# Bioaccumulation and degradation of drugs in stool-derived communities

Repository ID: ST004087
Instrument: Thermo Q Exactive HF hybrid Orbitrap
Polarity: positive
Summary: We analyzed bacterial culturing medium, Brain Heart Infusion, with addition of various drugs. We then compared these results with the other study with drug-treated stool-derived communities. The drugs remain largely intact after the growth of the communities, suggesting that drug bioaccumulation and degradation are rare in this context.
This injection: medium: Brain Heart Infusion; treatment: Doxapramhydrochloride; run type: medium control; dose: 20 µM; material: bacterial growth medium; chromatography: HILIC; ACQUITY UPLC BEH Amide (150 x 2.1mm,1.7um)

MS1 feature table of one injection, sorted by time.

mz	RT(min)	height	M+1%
72.0813	0.34	3.5e6	-
238.2278	0.34	3.2e6	-
464.7229	0.34	3.0e6	15
115.1232	0.34	2.8e6	-
140.9618	0.34	2.3e6	-
144.1383	0.34	2.1e6	-
142.9591	0.34	2.1e6	-
111.9686	0.34	2.0e6	-
235.9132	0.34	1.8e6	-
88.0761	0.34	1.7e6	-
233.9150	0.34	1.6e6	-
286.8917	0.34	1.5e6	-
313.1435	0.34	1.5e6	-
145.9792	0.34	1.4e6	-
137.1074	0.34	1.4e6	-
145.9544	0.34	1.3e6	-
291.8846	0.34	1.2e6	-
100.9324	0.34	1.0e6	-
116.9721	0.34	1.0e6	-
95.9738	0.34	9.8e5	-
462.7274	0.34	9.3e5	30
130.0977	0.34	7.7e5	-
118.1228	0.34	7.1e5	-
98.9617	0.34	6.5e5	-
114.9644	0.34	6.4e5	-
212.0742	0.34	6.3e5	-
314.8498	0.34	6.0e5	-
368.7934	0.34	5.3e5	-
436.7278	0.34	4.6e5	-
131.9299	0.34	4.5e5	-
197.1286	0.34	4.2e5	-
96.9722	0.34	3.8e5	-
147.0125	0.34	3.6e5	-
146.9469	0.34	3.4e5	-
285.8936	0.34	4.3e6	-
336.8028	0.34	3.0e6	-
118.0654	0.34	2.5e6	-
505.7493	0.34	2.0e6	-
223.9885	0.34	1.8e6	-
364.7978	0.34	1.8e6	13
303.9042	0.34	1.7e6	-
72.9376	0.34	1.6e6	-
110.5221	0.34	1.4e6	-
107.0706	0.34	1.2e6	-
128.9509	0.34	1.2e6	-
327.9180	0.34	1.1e6	-
130.9666	0.34	8.2e5	-
309.8954	0.34	7.2e5	-
377.8291	0.34	6.9e5	-
318.8867	0.34	6.4e5	-
177.9798	0.34	6.3e5	-
341.9240	0.34	5.3e5	-
163.9650	0.34	5.2e5	-
147.9775	0.34	5.0e5	-
96.9616	0.34	4.9e5	-
114.9565	0.34	4.7e5	-
185.9833	0.34	4.7e5	-
437.8138	0.34	4.5e5	-
210.0585	0.34	4.3e5	-
313.9288	0.34	4.1e5	-
112.9562	0.34	4.0e5	-
277.9049	0.34	3.8e5	-
142.9558	0.34	3.5e5	-
403.8288	0.34	3.3e5	-
326.9202	0.35	2.9e6	-
140.9958	0.35	2.8e6	-
181.9884	0.35	2.2e6	-
405.8244	0.35	1.5e6	15
332.9110	0.35	1.0e6	-
129.9588	0.35	7.3e5	-
209.9462	0.35	5.8e5	-
218.1541	0.35	3.7e5	-
449.8140	0.35	3.3e5	-
125.0711	0.36	1.8e6	-
152.9950	0.36	4.6e5	-
160.9645	0.36	3.3e5	-
124.0871	0.36	3.3e6	-
692.3455	0.36	1.6e6	45
680.4805	0.36	1.5e6	36
180.1595	0.36	1.3e6	-
536.1659	0.36	1.3e6	33
708.5115	0.36	1.1e6	49
142.9912	0.36	9.8e5	-
188.9786	0.36	8.3e5	-
663.4535	0.36	6.2e5	-
207.1243	0.36	5.4e5	-
654.3320	0.36	3.9e5	-
419.3155	0.36	3.8e5	-
65.4877	0.36	3.6e5	-
299.9130	0.36	3.4e5	-
86.0968	0.37	3.2e6	8
166.0976	0.37	1.6e6	13
119.0857	0.37	7.6e5	-
355.8763	0.37	6.5e5	-
475.3106	0.37	6.3e5	-
400.8452	0.37	5.5e5	-
91.0546	0.37	5.1e5	-
125.9724	0.37	4.8e5	-
391.2844	0.37	3.7e5	-
660.5767	0.37	3.5e5	-
